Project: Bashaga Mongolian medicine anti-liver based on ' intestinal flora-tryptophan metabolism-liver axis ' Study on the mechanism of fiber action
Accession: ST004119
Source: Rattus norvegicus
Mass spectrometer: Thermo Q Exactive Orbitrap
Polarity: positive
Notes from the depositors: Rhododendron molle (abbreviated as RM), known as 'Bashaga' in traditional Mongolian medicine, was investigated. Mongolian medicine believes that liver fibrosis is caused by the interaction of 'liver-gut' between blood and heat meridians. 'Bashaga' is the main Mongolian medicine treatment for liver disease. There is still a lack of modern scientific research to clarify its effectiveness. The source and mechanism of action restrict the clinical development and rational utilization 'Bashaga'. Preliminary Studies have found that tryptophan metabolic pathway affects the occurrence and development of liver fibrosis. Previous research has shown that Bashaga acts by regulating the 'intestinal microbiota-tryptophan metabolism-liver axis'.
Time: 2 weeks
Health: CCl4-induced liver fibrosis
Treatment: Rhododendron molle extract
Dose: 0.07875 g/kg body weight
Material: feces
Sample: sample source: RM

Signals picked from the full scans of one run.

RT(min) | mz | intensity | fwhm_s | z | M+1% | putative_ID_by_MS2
3.18 | 197.129 | 2.6e6 | 13 | - | - | C10H17N2O2+
3.18 | 309.181 | 2.5e6 | 11 | 1 | 14 |
3.26 | 144.081 | 4.5e6 | 9 | - | - | C10H10N+
3.29 | 258.207 | 7.8e6 | 9 | 1 | 15 | C14H28NO3+
3.33 | 208.061 | 2.8e7 | 13 | 1 | 11 | C10H10NO4+
3.33 | 162.055 | 1.9e7 | 11 | 1 | 9 | C9H8NO2+
3.33 | 122.097 | 1.1e7 | 9 | 1 | 8 | C8H12N+
3.40 | 439.186 | 4.6e6 | 11 | 1 | 28 |
3.44 | 130.159 | 2.9e8 | 9 | 1 | 0 |
3.44 | 154.990 | 2.9e7 | 58 | 1 | 4 |
3.44 | 131.163 | 2.5e7 | 9 | 1 | 3 |
3.47 | 235.169 | 4.8e6 | 11 | 1 | 14 |
3.47 | 223.169 | 2.7e6 | 8 | - | - |
3.47 | 306.191 | 2.5e6 | 9 | - | - | C14H28NO6+
3.51 | 149.024 | 1.1e7 | 11 | 1 | 8 |
3.51 | 135.117 | 9.1e6 | 8 | - | - |
3.51 | 227.128 | 7.6e6 | 8 | 1 | 11 | C12H19O4+
3.51 | 191.107 | 5.2e6 | 8 | - | - | C12H15O2+
3.51 | 195.138 | 5.1e6 | 8 | - | - | C12H19O2+
3.51 | 340.084 | 4.6e6 | 8 | - | - |
3.51 | 163.112 | 4.4e6 | 8 | - | - |
3.51 | 179.070 | 4.4e6 | 8 | - | - |
3.51 | 209.117 | 4.2e6 | 8 | - | - | C12H17O3+
3.51 | 121.102 | 4.1e6 | 8 | - | - |
3.51 | 365.232 | 3.9e6 | 15 | 1 | 22 |
3.51 | 437.171 | 3.8e6 | 8 | 1 | 28 |
3.51 | 326.105 | 3.8e6 | 8 | - | - |
3.51 | 213.149 | 3.6e6 | 8 | - | - |
3.51 | 267.120 | 2.7e6 | 8 | - | - |
3.54 | 110.020 | 1.8e7 | 62 | - | - |
3.54 | 679.511 | 4.0e6 | 8 | 1 | 39 |
3.54 | 340.260 | 3.7e6 | 11 | 2 | 42 |
3.54 | 468.307 | 3.6e6 | 13 | 1 | 23 |
3.54 | 701.493 | 3.2e6 | 8 | 1 | 41 |
3.58 | 198.128 | 6.1e6 | 8 | 1 | 13 | C14H16N+
3.58 | 453.344 | 5.9e6 | 11 | 2 | 55 |
3.58 | 396.802 | 4.9e6 | 8 | - | - |
3.58 | 192.066 | 4.9e6 | 8 | - | - | C10H10NO3+
3.58 | 193.123 | 3.6e6 | 11 | 1 | 13 |
3.58 | 792.595 | 3.0e6 | 8 | - | - |
3.61 | 211.133 | 3.1e6 | 11 | - | - |
3.65 | 593.334 | 6.0e6 | 11 | 1 | 30 |
3.65 | 221.154 | 2.5e6 | 15 | - | - |
3.68 | 595.349 | 9.3e7 | 11 | 1 | 37 |
3.68 | 203.143 | 4.8e6 | 9 | - | - | C14H19O+
3.68 | 159.117 | 4.6e6 | 9 | - | - |
3.68 | 249.149 | 4.1e6 | 9 | - | - | C15H21O3+
3.68 | 452.312 | 4.0e6 | 11 | 1 | 24 |
3.68 | 267.159 | 3.8e6 | 9 | - | - |
3.68 | 364.233 | 2.7e6 | 9 | - | - |
3.72 | 164.071 | 1.5e7 | 8 | 1 | 10 | C9H10NO2+
3.72 | 219.065 | 2.8e6 | 11 | - | - |
3.75 | 146.060 | 5.3e6 | 9 | 1 | 10 | C9H8NO+
3.75 | 180.102 | 4.7e6 | 17 | 1 | 8 | C10H14NO2+
3.75 | 281.117 | 4.6e6 | 9 | - | - | C18H17O3+
3.79 | 295.097 | 9.2e6 | 9 | 1 | 18 |
3.79 | 313.107 | 8.3e6 | 9 | 1 | 21 |
3.79 | 305.186 | 7.8e6 | 11 | 1 | 19 |
3.79 | 397.306 | 6.1e6 | 11 | 1 | 24 | C22H41N2O4+
3.79 | 348.144 | 3.0e6 | 9 | - | - |
3.83 | 172.206 | 4.4e6 | 9 | - | - |
3.83 | 134.060 | 3.2e6 | 6 | - | - |
3.86 | 381.311 | 2.9e7 | 9 | 1 | 23 |
3.86 | 244.227 | 3.3e6 | 11 | - | - | C14H30NO2+
3.90 | 401.337 | 6.4e6 | 11 | 1 | 20 |
3.90 | 417.332 | 2.9e6 | 11 | 1 | 22 | C22H45N2O5+
3.93 | 167.070 | 3.2e6 | 34 | - | - |
3.97 | 909.425 | 3.0e6 | 9 | 1 | 53 |
3.97 | 377.280 | 2.8e6 | 15 | 1 | 21 |
4.01 | 345.170 | 8.7e6 | 11 | 1 | 19 | C20H25O5+
4.01 | 363.180 | 2.5e6 | 11 | - | - |
4.04 | 395.290 | 2.9e7 | 9 | 1 | 22 |
4.04 | 102.034 | 8.8e6 | 39 | - | - |
4.04 | 399.322 | 8.5e6 | 11 | 1 | 25 | C22H43N2O4+
4.04 | 148.076 | 6.6e6 | 9 | - | - | C9H10NO+
4.11 | 379.295 | 7.6e7 | 11 | 1 | 23 |
4.11 | 383.327 | 2.5e7 | 11 | 1 | 24 | C22H43N2O3+
4.11 | 345.242 | 8.8e6 | 11 | 1 | 25 | C22H33O3+
4.11 | 327.232 | 8.2e6 | 11 | 1 | 24 |
4.11 | 365.316 | 6.2e6 | 9 | - | - |
4.11 | 375.322 | 3.4e6 | 19 | 1 | 24 |
4.15 | 359.327 | 5.8e6 | 9 | 1 | 21 | C20H43N2O3+
4.15 | 361.285 | 3.0e6 | 13 | 1 | 28 |
4.18 | 351.253 | 3.4e6 | 9 | 1 | 21 | C21H35O4+
4.18 | 455.315 | 2.9e6 | 24 | 1 | 36 | C29H43O4+
4.22 | 200.237 | 1.3e9 | 11 | 1 | 15 | C13H30N+
4.22 | 201.235 | 2.6e6 | 7 | - | - |
4.26 | 389.268 | 2.1e7 | 11 | 1 | 24 | C24H37O4+
4.26 | 371.258 | 1.6e7 | 13 | 1 | 30 | C24H35O3+
4.26 | 353.247 | 6.2e6 | 11 | 1 | 26 |
4.26 | 200.229 | 5.6e6 | 9 | - | - |
4.26 | 462.463 | 5.3e6 | 9 | 1 | 31 |
4.26 | 435.444 | 4.8e6 | 9 | 1 | 31 |
4.26 | 200.225 | 2.6e6 | 11 | - | - |
4.26 | 405.263 | 2.5e6 | 32 | 1 | 25 |
4.29 | 363.253 | 6.5e6 | 11 | 1 | 20 |
4.29 | 293.211 | 5.6e6 | 11 | 1 | 19 |
4.29 | 311.221 | 5.1e6 | 11 | 1 | 24 | C18H31O4+
4.29 | 473.326 | 4.6e6 | 19 | 1 | 28 | C29H45O5+
4.29 | 408.394 | 3.9e6 | 6 | - | - |
4.29 | 369.225 | 3.7e6 | 11 | 1 | 21 |
4.29 | 401.337 | 3.7e6 | 11 | - | - |
4.29 | 407.279 | 3.5e6 | 15 | 1 | 28 |
4.29 | 363.300 | 3.3e6 | 19 | 1 | 29 |
4.36 | 307.201 | 3.0e7 | 11 | 1 | 18 |
4.36 | 329.183 | 6.1e6 | 11 | 1 | 18 |
4.40 | 381.311 | 3.5e7 | 9 | 1 | 23 |
4.40 | 367.332 | 2.9e6 | 7 | - | - | C22H43N2O2+
4.44 | 385.342 | 2.0e7 | 11 | 1 | 22 | C22H45N2O3+
4.44 | 817.581 | 4.7e6 | 7 | - | - |
4.44 | 297.242 | 4.4e6 | 9 | 1 | 19 |
4.44 | 279.232 | 3.6e6 | 9 | - | - | C18H31O2+
4.51 | 130.159 | 1.5e7 | 24 | - | - |
4.58 | 249.185 | 2.6e6 | 11 | - | - | C16H25O2+
4.62 | 373.274 | 2.0e8 | 9 | 1 | 26 |
4.62 | 355.263 | 1.4e8 | 9 | 1 | 25 | C24H35O2+
4.62 | 391.284 | 2.0e7 | 9 | 1 | 25 |
4.62 | 285.664 | 1.4e7 | 11 | 2 | 41 |
4.62 | 337.252 | 1.2e7 | 9 | 1 | 22 | C24H33O+
4.62 | 359.185 | 6.0e6 | 9 | 1 | 26 |
4.62 | 333.242 | 4.8e6 | 17 | 1 | 22 | C21H33O3+
4.62 | 469.295 | 4.6e6 | 9 | 2 | 51 |
4.62 | 365.316 | 3.6e6 | 11 | 1 | 24 |
4.62 | 159.117 | 3.1e6 | 9 | - | - |
4.62 | 817.581 | 3.1e6 | 9 | 1 | 50 |
4.62 | 471.311 | 3.0e6 | 19 | 1 | 27 |
4.62 | 377.196 | 2.8e6 | 9 | - | - |
4.62 | 343.263 | 2.7e6 | 11 | - | - |
4.65 | 274.274 | 1.3e7 | 9 | - | - |
4.65 | 260.258 | 8.0e6 | 9 | 1 | 16 |
4.65 | 431.316 | 5.2e6 | 11 | 1 | 29 | C27H43O4+
4.65 | 383.327 | 3.5e6 | 11 | 1 | 25 | C22H43N2O3+
4.65 | 413.305 | 3.4e6 | 13 | - | - | C27H41O3+
4.65 | 489.321 | 3.2e6 | 19 | 1 | 27 |
4.65 | 285.290 | 2.6e6 | 9 | - | - |
4.65 | 443.316 | 2.6e6 | 15 | 1 | 33 | C28H43O4+
4.69 | 347.222 | 3.5e6 | 11 | 1 | 24 |
4.69 | 407.279 | 2.9e6 | 9 | 1 | 28 |
4.69 | 318.300 | 2.8e6 | 6 | - | - |
4.72 | 228.269 | 1.1e7 | 9 | 1 | 16 | C15H34N+
4.72 | 439.320 | 3.6e6 | 15 | - | - |
4.72 | 261.149 | 3.1e6 | 9 | - | - | C16H21O3+
4.76 | 316.285 | 6.7e6 | 11 | 1 | 22 |
4.76 | 275.128 | 2.9e6 | 9 | - | - | C16H19O4+
4.79 | 441.336 | 5.6e6 | 15 | 1 | 32 | C29H45O3+
4.79 | 469.331 | 3.0e6 | 11 | 1 | 36 | C30H45O4+
4.79 | 423.326 | 2.7e6 | 15 | 1 | 31 |
4.83 | 329.247 | 4.0e7 | 9 | 1 | 22 | C22H33O2+
4.83 | 387.358 | 8.5e6 | 11 | 1 | 21 | C22H47N2O3+
4.83 | 347.258 | 8.0e6 | 9 | 1 | 24 | C22H35O3+
4.83 | 482.330 | 5.8e6 | 9 | 1 | 29 | C27H48NO4S+
4.83 | 355.246 | 4.7e6 | 13 | 1 | 23 |
4.83 | 297.242 | 4.7e6 | 15 | 1 | 18 |
4.83 | 279.232 | 4.6e6 | 17 | 1 | 19 | C18H31O2+
4.83 | 255.211 | 3.7e6 | 9 | - | - |
4.83 | 209.154 | 2.8e6 | 9 | - | - | C13H21O2+
4.90 | 302.269 | 6.0e6 | 11 | 1 | 18 |
4.94 | 391.284 | 1.6e7 | 11 | 1 | 25 |
4.94 | 285.664 | 4.2e6 | 11 | 2 | 31 |
4.97 | 473.326 | 5.8e6 | 11 | 1 | 34 | C29H45O5+
4.97 | 427.321 | 2.7e6 | 11 | 1 | 26 | C28H43O3+
5.01 | 343.295 | 6.5e6 | 9 | 1 | 20 |
5.05 | 242.284 | 2.6e6 | 11 | 1 | 18 | C16H36N+
5.15 | 274.274 | 9.5e6 | 11 | 1 | 16 |
5.15 | 387.253 | 8.9e6 | 13 | 1 | 25 |
5.15 | 405.264 | 3.2e6 | 11 | 1 | 27 |
5.15 | 459.347 | 2.6e6 | 13 | - | - |
5.23 | 389.268 | 2.6e7 | 11 | 1 | 27 |
5.23 | 423.322 | 1.9e7 | 11 | 1 | 25 |
5.23 | 445.304 | 7.6e6 | 7 | 1 | 26 |
5.23 | 228.269 | 6.1e6 | 9 | 1 | 16 |
5.23 | 423.274 | 3.2e6 | 11 | 1 | 26 | C24H39O6+
5.23 | 413.374 | 3.0e6 | 11 | 1 | 29 |
5.26 | 102.034 | 1.2e7 | 73 | - | - |
5.26 | 457.331 | 9.2e6 | 13 | 1 | 31 | C29H45O4+
5.26 | 439.321 | 8.6e6 | 13 | 1 | 32 | C29H43O3+
5.30 | 595.349 | 4.5e6 | 11 | 1 | 36 |
5.33 | 471.347 | 1.2e7 | 11 | 1 | 31 |
5.33 | 425.341 | 1.2e7 | 19 | 1 | 31 | C29H45O2+
5.33 | 453.336 | 8.0e6 | 11 | 1 | 30 | C30H45O3+
5.33 | 485.326 | 4.2e6 | 13 | 1 | 32 | C30H45O5+
5.33 | 407.331 | 3.6e6 | 17 | 1 | 36 |
5.33 | 500.343 | 3.0e6 | 13 | 1 | 24 |
5.37 | 330.264 | 4.2e6 | 9 | 1 | 18 | C18H36NO4+
5.41 | 111.039 | 5.0e6 | 103 | - | - |
5.48 | 443.352 | 1.1e7 | 11 | 1 | 30 | C29H47O3+
5.48 | 367.332 | 7.0e6 | 9 | 1 | 22 | C22H43N2O2+
5.51 | 375.289 | 9.4e7 | 9 | 1 | 27 |
5.51 | 102.034 | 1.1e7 | 11 | - | - |
5.51 | 407.279 | 4.7e6 | 11 | 1 | 35 | C24H39O5+
5.51 | 318.300 | 4.5e6 | 9 | 1 | 18 |
5.51 | 429.261 | 3.6e6 | 11 | 1 | 34 |
5.51 | 302.305 | 2.9e6 | 6 | - | - |
5.55 | 270.315 | 6.3e7 | 8 | 1 | 19 | C18H40N+
5.55 | 300.289 | 7.8e6 | 13 | 1 | 16 |
5.62 | 288.290 | 7.2e7 | 15 | 1 | 16 |
5.62 | 270.279 | 7.5e6 | 13 | 1 | 16 |
5.65 | 357.279 | 2.5e9 | 8 | 1 | 27 |
5.65 | 339.268 | 7.8e7 | 10 | 1 | 25 |
5.65 | 221.154 | 6.9e7 | 8 | 1 | 15 | C14H21O2+
5.65 | 161.132 | 3.2e7 | 8 | 1 | 13 | C12H17+
5.65 | 275.200 | 2.3e7 | 8 | 1 | 18 | C18H27O2+
5.65 | 175.148 | 1.4e7 | 8 | 1 | 12 | C13H19+
5.65 | 247.169 | 1.3e7 | 8 | 1 | 18 | C16H23O2+
5.65 | 135.117 | 1.3e7 | 8 | 1 | 11 |
5.65 | 321.257 | 1.2e7 | 10 | 1 | 31 | C24H33+
5.65 | 243.211 | 1.2e7 | 8 | 1 | 20 | C18H27+
5.65 | 373.200 | 1.0e7 | 8 | 1 | 21 |
5.65 | 281.247 | 9.8e6 | 10 | 1 | 16 |
5.65 | 189.164 | 9.2e6 | 10 | 1 | 16 | C14H21+
5.65 | 207.138 | 9.1e6 | 8 | 1 | 14 | C13H19O2+
5.65 | 215.179 | 8.5e6 | 8 | 1 | 18 | C16H23+
5.65 | 804.565 | 7.9e6 | 8 | 2 | 89 |
5.65 | 608.419 | 7.6e6 | 8 | 2 | 85 |
5.65 | 149.133 | 7.1e6 | 8 | 1 | 12 |
5.65 | 229.195 | 7.0e6 | 8 | 1 | 19 |
5.65 | 203.179 | 7.0e6 | 8 | 1 | 18 |
5.65 | 195.138 | 6.8e6 | 8 | 1 | 14 | C12H19O2+
5.65 | 344.316 | 6.4e6 | 8 | 1 | 22 |
5.65 | 289.216 | 6.3e6 | 10 | 1 | 21 |
5.65 | 181.122 | 5.9e6 | 8 | - | - |
5.65 | 133.101 | 5.9e6 | 10 | 1 | 13 |
5.65 | 147.117 | 5.8e6 | 12 | 1 | 9 |
5.65 | 119.086 | 5.8e6 | 8 | - | - |
5.65 | 233.153 | 5.7e6 | 8 | - | - |
5.65 | 235.169 | 5.6e6 | 12 | 1 | 10 |
5.65 | 203.143 | 5.4e6 | 8 | 1 | 19 |
5.65 | 118.065 | 5.3e6 | 12 | - | - |
5.65 | 261.185 | 5.1e6 | 8 | 1 | 13 |
5.65 | 391.211 | 5.1e6 | 10 | 1 | 19 |
5.65 | 201.164 | 4.6e6 | 10 | 1 | 10 |
5.65 | 257.226 | 4.6e6 | 8 | 1 | 28 |
5.65 | 358.259 | 4.4e6 | 8 | - | - |
5.65 | 121.101 | 4.3e6 | 10 | - | - |
5.65 | 163.148 | 3.6e6 | 8 | - | - |
5.65 | 785.591 | 3.6e6 | 8 | 1 | 49 |
5.65 | 299.258 | 3.4e6 | 8 | - | - |
5.65 | 159.117 | 3.2e6 | 8 | - | - |
5.65 | 600.932 | 3.0e6 | 8 | - | - |
5.65 | 185.132 | 3.0e6 | 8 | - | - |
5.65 | 187.148 | 2.9e6 | 8 | - | - |
5.65 | 301.216 | 2.8e6 | 10 | - | - |
5.65 | 447.218 | 2.7e6 | 10 | - | - |
5.69 | 263.237 | 4.3e6 | 12 | - | - |
5.69 | 475.340 | 4.0e6 | 10 | 1 | 26 |
5.69 | 431.276 | 3.6e6 | 8 | - | - |
5.72 | 617.330 | 4.2e6 | 8 | 1 | 47 |
5.72 | 110.020 | 2.8e6 | 10 | - | - |
5.76 | 335.258 | 5.8e6 | 8 | 1 | 25 |
5.76 | 595.348 | 4.7e6 | 13 | 1 | 48 |
5.76 | 455.315 | 4.4e6 | 15 | 1 | 35 | C29H43O4+
5.76 | 407.327 | 4.3e6 | 8 | 1 | 20 |
5.76 | 167.013 | 3.6e6 | 79 | - | - |
5.79 | 270.315 | 2.2e8 | 8 | 1 | 19 | C18H40N+
5.79 | 597.364 | 1.3e8 | 11 | 1 | 37 |
5.79 | 619.346 | 5.0e7 | 8 | 1 | 34 |
5.79 | 180.102 | 1.2e7 | 11 | 1 | 11 | C10H14NO2+
5.79 | 635.318 | 4.3e6 | 8 | 1 | 36 |
5.79 | 425.341 | 3.8e6 | 11 | - | - |
5.79 | 443.352 | 3.4e6 | 11 | 1 | 33 | C29H47O3+
5.79 | 177.164 | 2.5e6 | 10 | 1 | 14 |
5.86 | 282.279 | 3.3e7 | 9 | 1 | 18 |
5.86 | 300.290 | 2.3e7 | 9 | 1 | 19 |
5.86 | 473.326 | 7.7e6 | 11 | 1 | 33 | C29H45O5+
5.86 | 286.274 | 2.9e6 | 17 | 1 | 18 | C17H36NO2+
5.90 | 102.034 | 1.2e7 | 15 | - | - |
5.93 | 501.321 | 9.1e6 | 9 | 1 | 28 |
5.93 | 450.405 | 5.9e6 | 9 | 1 | 24 | C27H52N3O2+
5.93 | 483.310 | 2.9e6 | 11 | 1 | 28 |
5.97 | 391.284 | 8.3e7 | 8 | 1 | 24 |
5.97 | 154.990 | 2.6e7 | 8 | 1 | 3 |
5.97 | 373.274 | 2.5e7 | 15 | 1 | 25 |
5.97 | 110.020 | 2.0e7 | 8 | - | - |
5.97 | 113.964 | 9.8e6 | 8 | - | - |
5.97 | 111.021 | 9.7e6 | 19 | - | - |
5.97 | 139.988 | 8.6e6 | 15 | 1 | 5 |
5.97 | 182.985 | 6.6e6 | 8 | - | - |
5.97 | 256.146 | 4.8e6 | 11 | 2 | 23 |
5.97 | 169.977 | 4.0e6 | 8 | - | - |
5.97 | 112.018 | 3.9e6 | 88 | - | - |
6.00 | 470.296 | 5.0e6 | 11 | 1 | 20 |
6.00 | 135.081 | 4.9e6 | 13 | 1 | 9 | C9H11O+
6.04 | 355.263 | 1.4e7 | 17 | 1 | 24 |
6.08 | 297.242 | 7.3e6 | 9 | 1 | 21 |
6.08 | 279.232 | 6.6e6 | 9 | 1 | 16 | C18H31O2+
6.08 | 337.235 | 4.6e6 | 9 | 1 | 19 |
6.08 | 315.253 | 3.3e6 | 9 | 1 | 16 | C18H35O4+
6.11 | 302.305 | 2.0e8 | 11 | 1 | 20 |
6.11 | 284.295 | 1.4e7 | 11 | 1 | 17 |
6.11 | 371.327 | 9.8e6 | 9 | 1 | 21 |
6.11 | 487.342 | 2.6e6 | 15 | 1 | 35 |
6.18 | 330.300 | 3.3e6 | 9 | 1 | 22 | C19H40NO3+
6.18 | 367.299 | 3.2e6 | 11 | - | - | C26H39O+
6.22 | 425.341 | 2.2e7 | 13 | 1 | 31 | C29H45O2+
6.22 | 256.300 | 9.7e6 | 13 | 1 | 18 | C17H38N [M]+
6.22 | 407.331 | 4.6e6 | 13 | 1 | 30 | C29H43O+
6.22 | 423.326 | 3.7e6 | 13 | 1 | 31 |
6.22 | 311.698 | 2.6e6 | 11 | 2 | 32 |
6.26 | 357.279 | 2.5e8 | 15 | 1 | 27 |
6.26 | 443.352 | 1.0e7 | 13 | 1 | 35 | C29H47O3+
6.26 | 457.331 | 1.0e7 | 11 | 1 | 34 | C29H45O4+
6.26 | 669.491 | 1.0e7 | 6 | 1 | 37 |
6.26 | 441.336 | 8.5e6 | 11 | 1 | 33 |
6.26 | 483.345 | 7.8e6 | 9 | 1 | 30 |
6.26 | 299.258 | 6.3e6 | 17 | 1 | 20 | C18H35O3+
6.26 | 439.321 | 6.2e6 | 11 | 1 | 34 | C29H43O3+
6.26 | 339.251 | 5.3e6 | 9 | 1 | 19 |
6.26 | 311.185 | 5.3e6 | 9 | 1 | 25 |
6.26 | 177.164 | 3.7e6 | 11 | - | - |
6.26 | 239.143 | 3.7e6 | 15 | 2 | 27 |
6.26 | 263.237 | 3.6e6 | 17 | 1 | 21 |
6.26 | 189.164 | 2.8e6 | 11 | 1 | 13 | C14H21+
6.29 | 375.289 | 3.0e7 | 11 | 1 | 25 |
6.29 | 339.268 | 1.7e7 | 11 | 1 | 27 | C24H35O+
6.29 | 453.336 | 4.2e6 | 11 | 1 | 38 | C30H45O3+
6.29 | 426.261 | 3.0e6 | 9 | 1 | 17 |
6.29 | 647.509 | 2.5e6 | 9 | 1 | 51 |
6.33 | 298.347 | 2.4e7 | 8 | 1 | 22 | C20H44N+
6.33 | 418.331 | 2.7e6 | 8 | - | - |
6.40 | 300.290 | 1.1e7 | 9 | 1 | 18 |
6.40 | 343.263 | 4.3e6 | 9 | 1 | 23 |
6.40 | 487.342 | 3.1e6 | 9 | 1 | 31 |
6.43 | 316.321 | 5.4e7 | 11 | 1 | 20 |
6.43 | 391.284 | 3.8e7 | 9 | 1 | 26 |
6.43 | 373.273 | 3.0e7 | 9 | 1 | 25 |
6.43 | 376.259 | 2.3e7 | 9 | 1 | 21 |
6.43 | 355.263 | 1.9e7 | 9 | 1 | 22 |
6.43 | 413.266 | 1.3e7 | 11 | 1 | 27 |
6.43 | 398.241 | 4.9e6 | 9 | 1 | 22 |
6.43 | 409.342 | 4.4e6 | 9 | 1 | 22 | C24H45N2O3+
6.43 | 309.258 | 3.9e6 | 9 | 1 | 18 |
6.43 | 459.347 | 3.0e6 | 9 | - | - | C29H47O4+
6.43 | 803.542 | 2.7e6 | 9 | - | - |
6.43 | 298.310 | 2.6e6 | 9 | 1 | 18 |
6.54 | 415.211 | 4.7e6 | 9 | 1 | 24 |
6.58 | 528.338 | 5.7e6 | 13 | 1 | 26 | C24H50NO11+
6.65 | 286.310 | 6.0e6 | 13 | 1 | 17 |
6.69 | 337.235 | 3.7e6 | 11 | 1 | 18 |
6.69 | 279.232 | 2.8e6 | 20 | 1 | 22 | C18H31O2+
6.72 | 297.242 | 4.9e6 | 11 | 1 | 20 |
6.76 | 443.352 | 3.4e7 | 13 | 1 | 31 | C29H47O3+
6.76 | 425.341 | 2.4e7 | 17 | 1 | 30 |
6.76 | 483.345 | 2.0e7 | 9 | 1 | 32 |
6.76 | 440.277 | 9.2e6 | 11 | 1 | 21 |
6.76 | 407.331 | 5.4e6 | 15 | 1 | 28 | C29H43O+
6.76 | 367.300 | 4.2e6 | 9 | 1 | 28 |
6.76 | 461.364 | 2.8e6 | 9 | 1 | 32 |
6.76 | 542.317 | 2.5e6 | 11 | 1 | 23 |
6.79 | 441.336 | 5.1e7 | 11 | 1 | 32 | C29H45O3+
6.79 | 459.347 | 2.5e7 | 9 | 1 | 29 | C29H47O4+
6.79 | 423.326 | 1.6e7 | 15 | 1 | 27 | C29H43O2+
6.79 | 373.274 | 1.4e7 | 9 | 1 | 26 |
6.79 | 355.263 | 9.6e6 | 13 | 1 | 25 |
6.79 | 177.164 | 6.3e6 | 11 | 1 | 12 |
6.79 | 385.342 | 3.1e6 | 9 | 1 | 30 | C22H44N2O3 [M+H]+
6.79 | 413.341 | 2.9e6 | 11 | 1 | 32 | C28H45O2+
6.79 | 247.169 | 2.7e6 | 13 | 1 | 18 |
6.79 | 233.154 | 2.7e6 | 9 | - | - |
6.83 | 183.081 | 3.8e7 | 9 | 1 | 14 |
6.83 | 328.321 | 5.1e6 | 9 | 1 | 23 |
6.83 | 310.310 | 4.0e6 | 9 | 1 | 21 |
6.83 | 473.326 | 3.1e6 | 11 | 1 | 32 | C29H45O5+
6.83 | 118.065 | 2.9e6 | 11 | - | - |
6.90 | 311.698 | 2.7e6 | 17 | 2 | 36 |
6.94 | 209.154 | 5.3e6 | 11 | 1 | 15 | C13H21O2+
7.01 | 427.357 | 8.4e7 | 11 | 1 | 32 | C29H47O2+
7.01 | 409.346 | 2.6e7 | 11 | 1 | 31 | C29H45O+
7.01 | 445.368 | 8.9e6 | 11 | 1 | 30 | C29H49O3+
7.01 | 111.040 | 5.6e6 | 56 | - | - |
7.01 | 219.174 | 2.8e6 | 11 | 1 | 12 |
7.05 | 130.159 | 2.3e7 | 94 | - | - |
7.05 | 102.034 | 1.4e7 | 73 | - | - |
7.05 | 111.021 | 6.7e6 | 62 | - | - |
7.08 | 260.074 | 4.4e6 | 9 | - | - |
7.08 | 330.336 | 3.8e6 | 9 | - | - |
7.08 | 455.315 | 3.2e6 | 9 | 1 | 36 | C29H43O4+
7.16 | 459.346 | 4.8e6 | 12 | 1 | 28 |
7.16 | 586.379 | 4.6e6 | 11 | 1 | 30 |
7.16 | 395.331 | 2.8e6 | 17 | 1 | 30 |
7.19 | 441.336 | 2.8e7 | 17 | 1 | 30 | C29H45O3+
7.19 | 412.273 | 6.1e6 | 12 | 2 | 49 |
7.19 | 415.320 | 4.1e6 | 10 | 1 | 29 |
7.19 | 177.164 | 3.7e6 | 12 | - | - |
7.19 | 851.638 | 3.7e6 | 6 | - | - |
7.22 | 357.278 | 2.1e9 | 10 | 1 | 27 |
7.22 | 785.591 | 6.6e8 | 8 | 1 | 54 |
7.22 | 339.268 | 1.5e8 | 10 | 1 | 24 |
7.22 | 807.573 | 1.2e8 | 10 | 1 | 49 |
7.22 | 375.289 | 5.9e7 | 10 | 1 | 27 |
7.22 | 415.281 | 5.4e7 | 8 | 1 | 22 |
7.22 | 767.581 | 3.6e7 | 8 | 1 | 51 |
7.22 | 321.257 | 2.7e7 | 10 | 1 | 31 | C24H33+
7.22 | 215.179 | 2.3e7 | 10 | 1 | 20 | C16H23+
7.22 | 243.211 | 2.2e7 | 10 | 1 | 18 | C18H27+
7.22 | 195.138 | 1.3e7 | 10 | 1 | 16 |
7.22 | 229.195 | 1.3e7 | 10 | 1 | 23 | C17H25+
7.22 | 608.419 | 1.3e7 | 10 | 2 | 77 |
7.22 | 189.164 | 1.2e7 | 10 | 1 | 17 | C14H21+
7.22 | 823.540 | 1.1e7 | 10 | 1 | 54 |
7.22 | 221.153 | 1.1e7 | 10 | 1 | 14 | C14H21O2+
